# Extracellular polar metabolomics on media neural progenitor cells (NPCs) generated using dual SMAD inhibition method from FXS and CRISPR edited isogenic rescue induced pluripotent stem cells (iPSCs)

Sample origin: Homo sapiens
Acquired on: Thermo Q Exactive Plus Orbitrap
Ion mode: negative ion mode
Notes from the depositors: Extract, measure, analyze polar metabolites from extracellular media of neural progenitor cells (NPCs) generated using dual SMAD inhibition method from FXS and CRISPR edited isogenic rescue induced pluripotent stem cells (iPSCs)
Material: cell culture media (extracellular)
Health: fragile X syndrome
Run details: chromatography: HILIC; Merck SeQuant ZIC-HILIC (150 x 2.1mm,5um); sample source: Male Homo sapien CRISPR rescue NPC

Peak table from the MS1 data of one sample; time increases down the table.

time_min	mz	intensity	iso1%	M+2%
2.80	172.051	1.1e5	-	-
2.80	104.024	1.0e5	-	-
2.80	137.046	8.6e4	-	-
2.80	106.036	8.2e4	-	-
2.80	158.054	7.5e4	-	-
2.80	288.909	6.8e4	-	-
2.80	220.101	6.5e4	-	-
2.80	131.043	6.4e4	-	-
2.80	152.038	6.3e4	-	-
2.80	121.059	6.2e4	-	-
2.80	144.019	6.2e4	-	-
2.80	135.038	6.0e4	-	-
2.80	126.030	6.0e4	-	-
2.82	293.891	9.2e4	-	-
2.82	94.040	9.1e4	-	-
2.82	150.041	8.9e4	-	-
2.82	212.057	8.6e4	-	-
2.82	220.083	8.1e4	-	-
2.82	370.869	6.2e4	-	-
2.82	207.088	5.6e4	-	-
2.85	292.892	3.6e5	-	-
2.85	286.912	1.6e5	-	-
2.85	156.943	1.5e5	-	-
2.85	234.921	1.1e5	-	-
2.85	273.146	8.5e4	-	-
2.85	94.976	7.5e4	-	-
2.85	294.889	5.7e4	-	-
2.87	106.980	4.7e5	-	-
2.87	210.931	1.4e5	-	-
2.87	117.927	1.2e5	-	-
2.87	105.018	8.0e4	-	-
2.87	216.052	5.4e4	-	-
2.90	188.093	1.3e5	-	-
2.90	213.078	1.2e5	-	-
2.90	84.027	1.2e5	-	-
2.90	185.046	1.1e5	-	-
2.90	79.029	1.0e5	-	-
2.90	100.945	9.6e4	-	-
2.90	215.093	7.9e4	-	-
2.90	146.046	7.9e4	-	-
2.90	149.082	7.1e4	-	-
2.90	125.071	6.2e4	-	-
2.90	204.052	5.7e4	-	-
2.90	151.070	5.5e4	-	-
2.92	98.948	3.1e5	-	-
2.92	135.066	3.0e5	-	-
2.92	160.062	2.4e5	-	-
2.92	142.040	1.6e5	-	-
2.92	140.045	1.3e5	-	-
2.92	218.104	1.2e5	-	-
2.92	149.035	1.2e5	-	-
2.92	123.066	1.1e5	-	-
2.92	108.032	1.1e5	-	-
2.92	147.055	1.1e5	-	-
2.92	199.073	1.1e5	-	-
2.92	97.003	1.0e5	-	-
2.92	205.072	1.0e5	-	-
2.92	218.068	1.0e5	-	-
2.92	95.060	9.4e4	-	-
2.92	170.046	9.3e4	-	-
2.92	117.045	9.0e4	-	-
2.92	158.054	9.0e4	-	-
2.92	197.083	8.5e4	-	-
2.92	187.081	7.7e4	-	-
2.92	182.046	7.5e4	-	-
2.92	106.048	7.5e4	-	-
2.92	192.077	7.2e4	-	-
2.92	139.014	7.2e4	-	-
2.92	122.054	7.0e4	-	-
2.92	138.055	6.9e4	-	-
2.92	219.088	6.8e4	-	-
2.92	174.041	6.3e4	-	-
2.92	187.098	6.3e4	-	-
2.92	121.059	5.6e4	-	-
2.94	164.034	6.5e4	-	-
2.97	79.956	1.7e5	-	-
2.97	259.969	7.3e4	-	-
2.97	157.013	5.6e4	-	-
2.97	296.027	1.0e5	-	-
2.99	101.060	4.5e5	-	-
2.99	172.070	1.2e5	-	-
2.99	129.038	1.1e5	-	-
2.99	190.061	1.0e5	-	-
2.99	92.032	8.8e4	-	-
2.99	73.016	7.5e4	-	-
2.99	150.041	7.4e4	-	-
2.99	84.044	7.0e4	-	-
2.99	180.041	5.9e4	-	-
3.02	93.033	6.3e5	-	-
3.02	326.188	1.9e5	-	-
3.02	174.022	1.3e5	-	-
3.02	153.066	6.4e4	-	-
3.02	140.071	6.2e4	-	-
3.02	112.003	6.0e4	-	-
3.04	79.956	4.9e5	-	-
3.04	190.054	2.4e5	-	-
3.04	139.003	8.9e4	-	-
3.04	154.983	7.8e4	-	-
3.04	139.039	7.1e4	-	-
3.04	103.002	6.5e4	-	-
3.04	195.067	5.9e4	-	-
3.04	156.066	5.4e4	-	-
3.06	162.902	8.1e4	-	-
3.06	115.029	7.1e4	-	-
3.06	142.956	6.3e4	-	-
3.09	86.939	5.4e5	-	-
3.09	121.028	3.3e5	-	-
3.09	149.054	8.3e4	-	-
3.09	106.036	8.0e4	-	-
3.09	242.087	7.0e4	-	-
3.09	117.045	6.9e4	-	-
3.09	277.060	5.6e4	-	-
3.09	175.025	5.4e4	-	-
3.09	377.103	5.9e4	-	-
3.11	79.956	6.7e5	-	-
3.11	125.035	6.2e5	-	-
3.11	238.108	1.8e5	-	-
3.11	308.977	1.7e5	-	-
3.11	386.955	1.6e5	-	-
3.11	217.072	8.0e4	-	-
3.11	93.044	6.7e4	-	-
3.12	511.051	7.0e4	31	-
3.13	241.083	4.7e5	-	-
3.13	137.007	2.7e5	-	-
3.13	128.926	1.5e5	-	-
3.13	527.015	9.9e4	35	-
3.13	369.043	6.3e4	-	-
3.14	604.992	1.8e5	34	-
3.14	376.034	9.4e4	-	-
3.16	367.028	1.1e5	26	-
3.16	595.140	6.7e4	-	-
3.16	403.049	5.9e4	-	-
3.18	729.088	4.0e5	44	-
3.18	265.148	3.5e5	-	-
3.18	70.945	1.1e5	-	-
3.18	149.993	1.1e5	-	-
3.18	564.137	8.7e4	28	-
3.18	128.885	8.1e4	-	-
3.18	391.005	7.1e4	-	-
3.18	126.027	7.0e4	-	-
3.18	156.066	6.7e4	-	-
3.18	164.034	5.9e4	-	-
3.19	353.020	7.2e4	-	-
3.19	682.969	5.8e4	39	22
3.21	375.031	4.1e5	-	-
3.21	128.927	2.9e5	-	-
3.21	353.067	1.8e5	14	-
3.21	415.023	7.5e4	-	-
3.21	353.078	7.4e4	-	-
3.21	154.983	7.2e4	-	-
3.23	83.948	2.3e5	-	-
3.23	352.042	2.2e5	-	-
3.23	85.945	1.9e5	-	-
3.23	72.942	1.0e5	-	-
3.23	128.979	8.1e4	-	-
3.23	139.974	7.7e4	-	-
3.23	82.969	5.8e4	-	-
3.25	94.003	3.3e5	-	-
3.25	128.928	2.7e5	-	-
3.25	146.054	2.3e5	-	-
3.25	138.030	2.2e5	-	-
3.25	140.045	1.5e5	-	-
3.25	97.003	1.4e5	-	-
3.25	137.071	1.3e5	-	-
3.25	141.066	1.1e5	-	-
3.25	79.029	1.1e5	-	-
3.25	178.073	1.0e5	-	-
3.25	170.046	9.8e4	-	-
3.25	135.038	9.5e4	-	-
3.25	84.019	9.4e4	-	-
3.25	100.003	7.4e4	-	-
3.25	157.086	7.0e4	-	-
3.25	139.014	6.8e4	-	-
3.28	151.061	1.4e5	-	-
3.28	94.040	1.2e5	-	-
3.28	188.002	7.5e4	-	-
3.28	160.070	7.3e4	-	-
3.30	149.071	7.9e4	-	-
3.33	169.061	1.1e5	-	-
3.33	139.003	1.0e5	-	-
3.33	164.065	8.0e4	-	-
3.33	124.014	7.6e4	-	-
3.33	218.104	7.2e4	-	-
3.33	220.084	7.2e4	-	-
3.33	72.008	7.0e4	-	-
3.33	204.052	6.7e4	-	-
3.33	114.935	6.6e4	-	-
3.33	170.081	6.4e4	-	-
3.33	126.027	6.4e4	-	-
3.33	127.014	5.9e4	-	-
3.33	112.003	5.9e4	-	-
3.33	220.101	5.8e4	-	-
3.35	203.093	2.1e5	-	-
3.35	146.027	1.1e5	-	-
3.35	96.959	7.4e4	-	-
3.35	94.982	6.7e4	-	-
3.35	327.180	6.1e4	-	-
3.37	203.049	1.8e5	-	-
3.37	124.990	1.4e5	-	-
3.37	176.038	1.4e5	-	-
